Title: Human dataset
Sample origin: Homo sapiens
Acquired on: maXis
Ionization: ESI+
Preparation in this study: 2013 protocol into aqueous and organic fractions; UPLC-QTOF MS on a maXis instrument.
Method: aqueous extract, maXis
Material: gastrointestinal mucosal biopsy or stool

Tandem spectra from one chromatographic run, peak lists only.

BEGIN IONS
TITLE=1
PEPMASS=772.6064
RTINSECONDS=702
772.5995 7
461.1589 4
447.3617 5
414.4476 3
302.2776 5
301.2713 10
257.2425 8
251.1861 4
221.1371 4
213.2186 10
204.0351 3
186.0781 4
185.0766 4
184.0729 100
170.1957 4
169.1948 7
133.0852 5
130.1081 3
117.0910 4
114.1360 3
113.1302 3
96.8770 3
END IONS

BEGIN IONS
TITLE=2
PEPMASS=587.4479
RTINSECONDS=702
587.4493 100
585.4634 4
582.7299 4
570.3161 4
559.0318 6
558.0110 14
476.9926 4
471.8318 5
470.5287 4
318.1908 5
301.1468 5
300.1393 29
299.1380 75
286.1269 6
271.1079 4
255.1523 5
254.0453 4
245.1022 4
208.1270 4
206.0531 4
124.9966 4
100.9693 4
END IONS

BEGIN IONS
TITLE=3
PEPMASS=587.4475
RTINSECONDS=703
587.4463 100
558.0082 4
503.1682 2
491.2058 2
419.2728 2
384.9843 2
382.7683 2
351.2786 2
333.1785 2
313.2740 2
301.1812 2
301.1438 3
300.1417 16
299.1385 36
286.1323 2
284.7296 2
282.1528 2
211.1186 2
202.1556 2
144.0725 2
129.1214 2
124.0870 2
END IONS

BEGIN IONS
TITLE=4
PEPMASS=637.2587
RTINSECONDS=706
637.2579 35
583.2086 5
582.2023 38
581.2007 100
526.1459 13
525.1403 42
470.0856 3
469.0838 14
394.0592 9
393.0564 42
338.0005 3
336.9987 39
295.0837 3
283.0847 2
260.9748 3
239.0287 8
227.0287 2
189.1495 2
163.0023 4
161.1202 2
147.1063 10
END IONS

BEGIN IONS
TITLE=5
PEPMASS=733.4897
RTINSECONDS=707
733.4888 79
496.3040 2
185.0622 5
184.0600 100
124.9903 3
END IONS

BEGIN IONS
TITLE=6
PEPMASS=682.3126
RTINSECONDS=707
682.3036 16
639.2627 34
638.2615 39
637.2577 89
608.1066 10
583.2037 16
582.2071 66
581.1989 100
526.1411 24
525.1414 35
450.1245 11
395.0666 17
394.0594 18
393.0543 18
336.9944 15
322.8546 10
311.2713 20
266.0753 10
202.0295 10
174.0717 10
159.9694 12
147.1068 18
END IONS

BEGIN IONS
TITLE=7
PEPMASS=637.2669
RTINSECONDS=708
637.2665 30
583.2135 5
582.2098 28
581.2069 100
527.1548 3
526.1506 11
525.1479 40
470.0902 3
469.0868 10
395.0664 2
394.0638 9
393.0628 42
338.0061 5
337.0031 51
295.0916 3
239.0313 11
189.1521 2
161.1227 2
148.1104 2
147.1072 10
141.0648 2
133.0904 2
END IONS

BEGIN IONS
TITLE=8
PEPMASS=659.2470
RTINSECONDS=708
659.2464 100
657.4706 3
639.2649 3
583.2170 3
532.6926 3
501.5482 3
475.4460 3
393.1675 5
391.1299 5
386.7187 3
329.9075 3
321.9163 4
314.1287 3
257.0742 3
235.7587 3
223.0166 3
196.0171 3
180.9858 3
162.0724 4
142.0034 3
138.0455 3
124.9581 4
END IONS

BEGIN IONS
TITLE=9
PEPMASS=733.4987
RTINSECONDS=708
733.4968 75
185.0655 5
184.0621 100
124.9900 4
END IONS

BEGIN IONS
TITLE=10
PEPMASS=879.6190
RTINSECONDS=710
879.6208 100
847.6261 3
745.4149 3
599.4936 3
565.1388 3
562.7597 3
552.2560 3
441.7076 3
394.1897 3
374.2348 3
346.1429 3
324.2235 3
305.9729 8
303.9720 4
257.2428 3
241.1122 4
200.1152 3
177.1004 6
172.1196 3
158.9614 3
144.0867 3
130.0650 3
END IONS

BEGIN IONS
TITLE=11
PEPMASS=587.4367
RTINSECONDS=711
587.4362 100
585.3521 9
558.0029 27
519.2802 9
476.3678 9
463.8481 9
458.9976 10
456.9877 12
414.2824 9
407.1803 10
404.9773 8
378.1673 10
372.9631 8
333.2368 10
223.8340 8
215.0508 10
209.1081 10
195.9808 9
192.9897 10
164.9156 8
162.9509 10
125.9942 12
END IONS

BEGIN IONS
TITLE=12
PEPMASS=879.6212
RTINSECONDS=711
879.6204 100
875.6670 3
823.5032 3
676.3418 3
668.8206 2
474.2399 2
463.2231 3
357.1571 3
324.8966 2
322.0010 3
305.9749 8
289.9737 2
288.1089 3
283.9926 2
279.0679 2
244.0688 2
240.1224 2
213.2283 2
159.0867 3
118.0899 3
110.0680 2
104.1054 3
END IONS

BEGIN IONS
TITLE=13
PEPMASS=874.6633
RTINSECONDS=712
874.6682 100
689.6142 66
643.9999 50
529.2702 49
501.1906 56
491.3862 68
337.2656 51
308.6977 52
301.2614 87
265.1597 83
257.2432 98
251.1438 48
240.1625 50
221.1427 52
213.2154 75
177.1121 95
175.1252 57
169.1929 68
159.0892 52
133.0811 49
114.1360 59
111.1195 100
END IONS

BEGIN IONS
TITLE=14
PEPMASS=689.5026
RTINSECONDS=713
689.5039 100
687.4211 2
667.4688 2
655.5981 2
513.2131 2
473.2146 2
470.2055 2
434.9574 2
432.7299 2
395.8409 2
361.2106 2
348.0388 2
345.1523 2
330.9221 2
302.2602 2
241.0474 2
226.1476 2
158.9588 2
144.0772 2
127.9900 2
112.0812 2
97.0221 2
END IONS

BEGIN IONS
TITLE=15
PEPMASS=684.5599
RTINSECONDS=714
650.5453 31
396.0142 33
377.6755 30
321.2167 28
302.2790 28
301.2692 68
288.1377 35
257.2452 40
257.1373 33
254.0041 38
249.1676 32
223.1902 30
214.2230 32
213.2199 100
169.1945 100
158.9626 47
141.1647 38
133.0831 56
127.1510 33
125.0833 30
118.1287 45
103.0795 47
END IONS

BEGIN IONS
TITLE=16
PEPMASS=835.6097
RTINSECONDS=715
835.6077 100
832.5862 11
829.8758 4
773.4976 6
653.5978 5
649.5112 5
511.5995 6
443.8445 5
344.0921 6
340.1434 6
305.0123 5
303.2098 5
302.2794 5
265.2607 5
258.2478 5
208.0066 5
204.0880 5
200.1441 4
185.0753 11
184.1174 5
184.0730 46
159.0971 5
END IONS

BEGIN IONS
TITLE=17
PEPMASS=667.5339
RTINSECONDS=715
624.0366 8
623.0287 24
622.0303 100
565.7964 6
552.9855 6
541.2503 6
540.0048 15
532.4719 6
517.4565 7
478.9395 6
407.6931 6
319.2021 6
313.1335 6
301.2746 8
213.2206 11
193.9470 6
188.0028 6
169.1943 10
160.0412 6
147.0801 6
127.1459 7
113.1340 6
END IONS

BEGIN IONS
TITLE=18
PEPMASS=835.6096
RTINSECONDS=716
835.6100 100
770.8996 2
651.5798 3
651.5201 3
649.5249 5
622.1112 2
577.5210 2
527.2465 2
495.6612 2
482.0957 2
476.0768 2
342.1443 2
319.1772 2
314.0311 3
285.9957 2
251.1041 2
247.2072 2
240.1021 2
186.0754 2
184.0728 27
146.9814 2
144.0612 2
END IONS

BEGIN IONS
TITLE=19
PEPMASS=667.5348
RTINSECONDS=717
623.0323 19
622.0269 100
621.9228 6
578.6535 7
558.0132 13
540.0073 7
456.7131 5
411.7164 5
390.8570 5
389.9811 5
331.9531 11
309.2343 7
301.2733 6
287.8745 5
282.2732 5
250.2638 6
213.2233 8
175.1303 8
169.1998 8
128.9882 7
127.0383 5
117.0875 5
END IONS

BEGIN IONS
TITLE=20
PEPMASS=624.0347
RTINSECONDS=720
624.0329 2
622.0285 100
558.0143 4
541.0060 2
540.0056 14
477.9870 6
475.9917 3
455.9874 2
415.9710 2
413.9756 3
393.9702 3
END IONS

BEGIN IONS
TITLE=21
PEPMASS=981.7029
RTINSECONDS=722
981.7042 100
977.8007 10
675.4390 8
666.1157 8
659.0649 9
628.5482 8
614.5437 9
603.5406 9
563.3402 9
551.5032 8
519.7332 9
455.7619 8
439.2830 10
405.8992 10
403.2740 10
375.1686 8
257.2552 9
253.0956 8
239.2342 8
206.0593 12
185.1653 8
127.0562 9
END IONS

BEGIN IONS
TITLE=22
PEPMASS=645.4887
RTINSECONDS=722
645.4891 100
600.3609 2
564.1661 2
564.1331 2
482.1027 3
472.5097 2
461.3593 2
446.7679 2
433.7968 2
349.2141 2
310.1555 2
285.8074 2
259.8922 2
235.9588 2
227.1032 2
213.9402 2
205.0727 2
127.9877 2
125.0032 2
112.1190 2
107.0668 2
104.1113 3
END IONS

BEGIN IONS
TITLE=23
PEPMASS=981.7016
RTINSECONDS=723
981.7072 100
857.1875 32
782.5886 12
689.7255 11
684.9987 12
617.8398 16
603.5234 13
578.5673 11
536.2718 11
406.9122 14
406.3295 11
389.9092 17
385.2536 12
339.0188 12
305.9815 11
268.0074 11
262.1241 13
249.9745 12
213.1669 11
204.0975 11
184.0693 11
111.1172 11
END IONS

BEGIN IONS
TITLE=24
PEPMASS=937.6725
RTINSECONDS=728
937.6746 100
934.8206 4
934.5187 5
877.5089 4
808.8992 4
793.4941 4
702.4083 4
685.7555 4
657.5015 4
585.0423 4
504.4065 4
409.2097 4
404.9305 4
306.9894 4
303.9807 4
245.1664 4
185.0780 4
184.0782 6
117.0913 4
113.0571 4
104.1068 4
93.0664 4
END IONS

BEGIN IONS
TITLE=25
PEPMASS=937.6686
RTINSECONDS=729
937.6704 100
933.7200 4
820.4227 4
723.3085 5
559.0351 4
539.2762 4
523.0093 4
504.3390 4
499.2159 4
490.0296 4
479.3128 5
362.9395 4
334.1468 4
323.9318 5
283.1090 4
265.1649 4
209.0578 5
184.0727 4
129.1155 4
127.1468 4
117.0884 4
101.0661 4
END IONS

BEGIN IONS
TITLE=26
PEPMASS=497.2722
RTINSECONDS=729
497.2753 100
442.2129 15
441.2888 16
441.2068 80
423.3076 14
404.8120 12
387.7897 12
363.9118 13
337.0052 12
325.0638 13
316.1801 11
314.9266 12
308.9479 13
268.9369 13
266.9449 14
203.9165 14
203.0715 12
189.0898 14
184.0721 18
168.0354 19
161.1309 14
116.9701 12
END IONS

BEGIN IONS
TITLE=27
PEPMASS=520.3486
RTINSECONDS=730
471.9000 24
470.4805 20
419.2263 27
363.1655 100
351.0292 22
323.0885 21
308.1046 19
307.1039 73
284.9750 21
284.1099 21
280.9626 19
251.0451 37
245.0933 21
214.1205 21
207.0708 19
199.1112 19
198.9990 20
164.9857 21
161.1251 19
153.0267 20
151.0048 23
107.0821 20
END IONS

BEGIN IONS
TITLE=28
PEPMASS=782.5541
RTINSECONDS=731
782.5539 33
780.5360 5
725.4856 5
724.4845 8
723.4803 28
721.4646 3
601.4945 3
600.4941 10
599.4899 27
598.4792 2
597.4755 3
579.5095 2
578.5134 5
577.5091 12
526.3199 2
500.3042 2
239.2341 3
185.0747 2
184.0700 100
147.9826 4
146.9786 52
135.1152 3
END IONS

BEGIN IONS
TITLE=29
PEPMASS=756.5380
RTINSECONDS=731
756.5363 10
698.4660 3
697.4647 7
574.4769 3
573.4767 5
551.4926 5
185.0745 3
184.0704 100
146.9793 16
124.9978 2
END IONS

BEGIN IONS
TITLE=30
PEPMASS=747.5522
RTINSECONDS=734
747.5533 100
607.5418 2
606.5410 4
605.6133 2
605.5439 5
603.3611 2
429.7628 2
390.9135 2
362.2014 2
343.1908 2
339.2789 2
321.8834 2
302.9829 2
269.2242 2
265.2477 3
205.0800 2
185.0777 2
184.0710 31
183.1008 2
148.1127 2
133.0807 2
121.1041 3
END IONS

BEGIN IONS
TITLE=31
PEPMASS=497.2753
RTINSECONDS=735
497.2725 100
459.2455 6
444.4783 6
442.2132 13
441.2120 40
408.4290 8
401.0233 8
364.1864 7
362.9395 6
356.2002 7
313.2722 6
306.9854 6
304.9791 7
295.0977 9
294.9577 7
284.1647 6
280.9338 7
257.9267 6
253.9454 6
199.8813 6
143.1046 6
117.9552 6
END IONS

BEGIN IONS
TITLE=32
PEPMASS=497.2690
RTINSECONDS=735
497.2686 100
459.2062 7
443.2109 9
441.2773 8
441.2055 23
387.0592 8
328.1400 6
288.9712 6
281.3005 6
265.9631 7
253.0524 7
250.0990 6
237.1011 6
235.0762 8
235.0426 6
232.9598 6
221.1832 6
184.9836 7
184.0683 7
174.8950 6
155.9260 6
146.0763 7
END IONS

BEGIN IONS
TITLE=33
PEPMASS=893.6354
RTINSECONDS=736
893.6378 100
884.5715 3
802.4199 2
780.5521 2
756.5521 3
671.1102 3
584.2031 2
567.4423 2
527.3467 2
479.3224 2
439.0212 3
436.9870 3
419.3917 2
419.3429 2
309.1869 2
237.1103 2
213.2212 3
184.0721 2
178.0929 2
176.1353 3
171.2003 3
137.0990 2
END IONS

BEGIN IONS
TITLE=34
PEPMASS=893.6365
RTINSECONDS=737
893.6360 100
883.5505 3
832.5746 5
800.8145 3
756.5576 3
519.3489 3
497.2876 3
468.2300 3
449.0199 3
448.3630 3
422.0507 3
399.2500 3
389.0530 3
331.1794 3
323.1725 3
305.9767 3
247.1658 3
175.1504 3
173.1463 3
143.0652 3
131.0623 3
98.1001 3
END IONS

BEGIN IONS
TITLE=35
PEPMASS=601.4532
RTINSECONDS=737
601.4533 100
585.3818 7
574.2774 8
557.9893 7
516.7475 6
503.3298 7
497.2610 10
478.3228 12
441.2113 6
377.2021 7
367.1896 10
355.1883 7
338.1685 6
333.1792 8
321.8945 7
316.8008 6
302.1363 7
280.0356 8
162.9841 7
156.9755 6
141.0420 8
125.9899 12
END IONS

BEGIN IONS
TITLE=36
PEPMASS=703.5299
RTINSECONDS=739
703.5310 100
700.9739 3
659.4834 2
542.1985 3
420.6864 2
347.0925 3
346.7889 2
341.1944 3
340.1946 3
339.2895 3
339.1819 4
338.1870 7
337.1547 3
254.0947 3
253.1430 3
213.0566 3
185.0770 4
184.0715 6
183.9798 3
157.0477 3
129.9751 3
128.9660 3
END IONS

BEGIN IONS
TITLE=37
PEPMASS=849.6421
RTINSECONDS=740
849.6413 100
846.7084 2
773.3723 2
662.6271 4
595.2546 2
577.5399 2
519.2737 4
505.3538 3
504.3560 2
449.0567 2
379.2759 2
264.2704 3
257.2540 2
244.0934 2
237.1435 2
229.0499 2
184.0775 5
169.0779 2
138.0553 4
134.9526 3
130.0630 2
129.1058 2
END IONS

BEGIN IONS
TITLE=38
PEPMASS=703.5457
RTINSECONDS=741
703.5444 100
596.1329 2
588.0746 2
559.2868 2
479.3488 2
474.4349 2
437.7722 2
416.8106 2
363.2632 2
338.1946 2
296.1032 2
266.2842 2
265.1663 2
256.0787 2
184.1614 2
184.0772 12
166.0698 2
159.0951 2
158.0063 2
143.1392 2
129.1081 2
104.1072 2
END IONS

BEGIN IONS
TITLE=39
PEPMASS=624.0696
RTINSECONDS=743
624.0679 4
622.0652 100
558.0468 5
540.0363 13
478.0176 5
476.0177 4
456.0140 4
414.0000 2
393.9932 3
END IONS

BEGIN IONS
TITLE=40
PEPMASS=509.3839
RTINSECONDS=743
509.3827 100
506.3730 11
506.2970 11
466.3868 11
460.8740 17
413.2988 13
385.2760 17
365.0260 13
327.2437 18
318.1454 12
285.2027 11
279.1920 11
262.0685 12
234.1927 11
222.1530 15
215.9367 14
213.1184 14
143.0924 13
142.9498 13
125.1461 11
119.0794 11
102.0968 12
END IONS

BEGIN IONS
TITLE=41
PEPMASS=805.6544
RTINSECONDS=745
805.6542 98
750.5576 8
749.5530 15
747.5413 5
625.5598 22
604.5599 8
603.5769 10
601.5529 9
565.0840 5
561.3054 5
520.8804 5
506.3855 5
504.3779 6
478.3635 7
449.3237 5
373.9714 5
350.2570 5
306.0551 5
228.1177 5
185.0903 8
184.0862 100
146.9935 11
END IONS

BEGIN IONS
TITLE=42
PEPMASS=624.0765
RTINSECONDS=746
624.0779 2
622.0724 100
558.0551 5
541.0426 2
540.0428 13
478.0219 7
476.0258 4
456.0173 3
416.0017 3
414.0054 3
393.9966 3
351.9846 2
331.9771 2
END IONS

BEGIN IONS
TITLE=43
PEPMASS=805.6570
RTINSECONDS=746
805.6599 100
749.5609 10
748.5359 4
720.9333 3
625.5610 14
623.5387 4
605.5942 3
603.6404 5
603.5753 4
505.3830 5
504.3896 4
447.3009 3
365.2556 3
341.2140 3
304.2852 3
249.2768 3
211.1066 3
185.0881 3
184.0863 64
175.1581 3
146.9917 17
106.0568 3
END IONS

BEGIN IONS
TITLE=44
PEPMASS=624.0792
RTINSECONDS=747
624.0776 3
622.0748 100
558.0567 4
541.0466 2
540.0443 13
478.0226 5
476.0265 3
456.0184 3
416.0002 2
414.0066 2
393.9996 3
END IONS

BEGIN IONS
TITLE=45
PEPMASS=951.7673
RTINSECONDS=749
951.7708 100
808.6438 8
782.6113 5
723.5500 4
610.2848 4
599.5441 4
591.6125 6
519.3521 4
504.3857 5
493.8468 4
478.3585 8
469.0741 5
372.0239 5
337.2064 4
310.2552 4
271.0633 4
217.1548 4
213.2357 4
184.0875 11
176.1230 4
130.0637 4
54.0781 5
END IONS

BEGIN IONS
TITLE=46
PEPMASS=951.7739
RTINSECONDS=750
951.7719 100
886.9639 5
809.6628 6
808.6326 5
748.0771 4
723.5565 5
578.5762 4
560.8668 5
526.3694 4
507.1609 4
480.1162 5
447.0204 5
436.3257 4
427.0167 5
395.9456 4
341.2437 5
265.2928 5
213.1096 4
184.0865 12
161.1304 4
159.1081 4
125.1406 4
END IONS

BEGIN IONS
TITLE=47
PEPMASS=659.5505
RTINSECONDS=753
659.5496 100
657.4993 6
655.5027 6
603.7880 8
592.2961 6
545.2493 7
519.2999 9
478.3552 6
436.8880 6
426.1315 6
418.7610 7
367.3773 6
349.1493 6
322.2967 7
318.0144 8
297.0253 6
269.1273 6
247.0776 5
204.0995 12
144.0778 6
138.0661 5
121.0783 6
END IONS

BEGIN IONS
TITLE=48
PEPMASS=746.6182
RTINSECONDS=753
746.6159 6
744.6376 5
607.5993 9
606.5942 16
605.5900 56
603.5666 5
479.3034 5
308.3144 8
273.2453 5
267.2991 5
266.2003 5
265.2725 6
242.2613 5
233.1987 5
220.9306 5
186.0885 5
185.0875 5
184.1815 5
184.0858 100
163.1631 5
125.0053 7
111.1229 9
END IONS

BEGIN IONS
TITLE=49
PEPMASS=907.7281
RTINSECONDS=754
907.7305 100
818.9406 4
787.6674 3
782.6766 3
624.4821 4
577.5659 5
525.4180 4
506.3963 4
404.7766 4
386.7841 4
331.1318 3
307.0098 5
306.0002 33
304.0103 6
283.0548 5
250.0109 3
239.1771 3
206.0646 5
185.0944 4
133.0931 4
128.1632 3
105.1393 3
END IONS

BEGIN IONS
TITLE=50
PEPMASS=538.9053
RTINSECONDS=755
538.8990 100
497.2989 50
447.3193 23
399.9514 20
395.9820 21
381.7222 21
371.2048 22
313.1804 28
289.1713 21
265.2863 21
264.2761 21
254.9614 21
242.9466 22
192.8865 19
182.8581 19
173.0215 22
163.1012 22
162.1684 22
147.1258 19
140.9614 20
122.9862 20
113.0060 25
END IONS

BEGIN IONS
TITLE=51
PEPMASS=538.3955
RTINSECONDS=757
538.3978 100
498.2968 16
497.2984 22
483.3173 9
478.3432 14
471.3872 10
454.1338 9
442.2410 11
405.2274 10
371.0741 11
340.8419 10
337.2089 11
304.0211 9
290.1733 12
278.9737 10
278.9504 10
275.9433 10
273.1707 10
266.9666 11
252.9090 11
178.1530 11
178.0043 10
END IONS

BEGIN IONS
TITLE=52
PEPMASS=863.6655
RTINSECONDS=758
863.6714 100
677.6454 10
603.5502 31
521.5216 10
518.1361 12
505.9333 10
502.3627 10
485.6846 12
463.9380 10
365.1482 10
357.2112 10
323.0333 17
319.1331 10
283.0336 10
279.0111 14
272.0132 12
268.0054 12
262.0582 10
247.1705 11
184.0782 52
157.9978 10
150.1010 13
END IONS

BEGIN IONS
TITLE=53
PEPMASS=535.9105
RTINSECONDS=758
497.2886 100
472.2986 66
461.6929 67
413.1209 76
395.2821 67
377.2358 61
363.1819 67
361.9909 71
356.9333 63
335.1508 63
334.6579 71
328.1768 71
295.0807 76
293.1784 61
289.1695 70
281.1235 82
255.0832 69
249.1496 69
238.0404 63
214.8888 81
167.0437 61
159.0314 66
END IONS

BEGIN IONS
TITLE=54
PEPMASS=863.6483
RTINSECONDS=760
863.6519 100
749.5113 9
684.7617 6
675.6449 5
616.6168 5
606.5671 7
603.5341 11
478.3348 8
454.1176 5
431.6761 5
422.0620 7
338.2725 5
330.3134 6
297.2853 5
281.9790 5
268.0063 6
267.2722 7
265.2773 5
192.0409 5
184.0734 15
146.9804 5
132.0850 5
END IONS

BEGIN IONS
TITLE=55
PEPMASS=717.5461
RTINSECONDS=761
717.5394 100
638.1646 9
637.4868 6
602.2538 5
579.5333 13
538.5115 7
515.9580 6
506.2648 5
478.3330 7
419.2503 8
392.0898 6
339.2802 5
331.1395 8
273.2609 6
264.2663 5
256.2569 5
252.2727 10
189.0990 6
184.8859 7
184.0731 79
173.1298 6
152.9980 5
END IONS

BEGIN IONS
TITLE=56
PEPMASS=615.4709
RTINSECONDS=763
615.4697 100
613.3929 7
577.5513 8
557.1411 7
516.8302 7
501.3931 7
443.3340 7
417.7912 7
377.2224 6
355.0581 7
342.7771 8
340.1852 8
281.0384 8
277.0638 7
264.2618 8
256.9617 7
254.1495 7
238.9698 7
195.9203 7
177.1161 7
153.1246 7
141.1108 6
END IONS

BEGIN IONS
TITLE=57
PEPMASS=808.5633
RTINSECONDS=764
808.5643 19
751.4914 2
750.4932 4
749.4894 11
626.5062 7
625.5010 13
604.5203 2
603.5195 9
185.0715 6
184.0687 100
146.9780 25
END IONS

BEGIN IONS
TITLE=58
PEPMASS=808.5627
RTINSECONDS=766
808.5623 18
750.4959 6
749.4881 11
627.5131 3
626.5009 6
625.5017 14
604.5211 4
603.5228 8
185.0721 4
184.0681 100
146.9777 25
END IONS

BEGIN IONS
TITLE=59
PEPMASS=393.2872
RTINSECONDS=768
348.8911 8
328.8306 8
323.2495 8
313.1579 9
281.1628 10
269.1028 8
205.9974 8
199.0003 13
193.0470 8
189.0011 16
184.0691 10
173.0094 18
161.9622 8
150.0244 8
149.0193 100
142.9931 8
142.0463 8
140.9917 9
139.0043 19
127.0022 9
116.9834 12
98.9698 15
END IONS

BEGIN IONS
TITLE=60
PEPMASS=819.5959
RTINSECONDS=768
819.5950 100
805.0854 6
635.5844 7
634.5664 8
633.5605 10
521.0328 6
502.3195 11
477.1516 8
447.9693 7
367.3477 7
364.1734 6
297.9532 6
264.2662 9
257.2401 6
195.1156 6
193.0387 6
190.8961 6
186.0711 6
185.1019 6
185.0736 7
184.0695 76
146.9829 7
END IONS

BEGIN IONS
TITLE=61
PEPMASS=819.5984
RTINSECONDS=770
819.5970 100
633.5608 6
631.5470 7
621.3799 6
604.5593 5
604.5203 5
530.2526 6
507.3434 5
506.3535 10
504.3807 6
502.3124 7
502.1333 5
423.8517 5
411.2606 5
204.0887 5
186.0932 5
186.0673 9
185.0724 15
184.0691 59
146.9796 10
138.0522 11
114.0975 7
END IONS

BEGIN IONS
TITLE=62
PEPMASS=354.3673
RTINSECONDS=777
354.3667 100
313.3307 8
295.1722 6
285.2953 17
284.3534 7
284.2916 67
272.8807 5
264.2615 10
230.1333 7
225.1242 5
220.8825 6
196.1650 7
184.0680 14
173.8901 7
171.0292 6
165.8722 6
165.1612 5
158.1521 12
157.0554 7
124.9970 7
100.0710 5
96.0459 8
END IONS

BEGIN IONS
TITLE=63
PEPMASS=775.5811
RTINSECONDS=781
775.5881 21
774.0175 5
633.5650 6
632.5970 5
632.5531 7
618.5276 4
591.5462 5
366.3107 6
361.2684 4
342.9817 6
341.3088 5
320.0182 6
308.2936 5
264.2647 4
261.0336 4
186.0699 5
185.0702 5
184.0706 100
124.9992 4
121.0987 5
98.9823 4
81.0040 4
END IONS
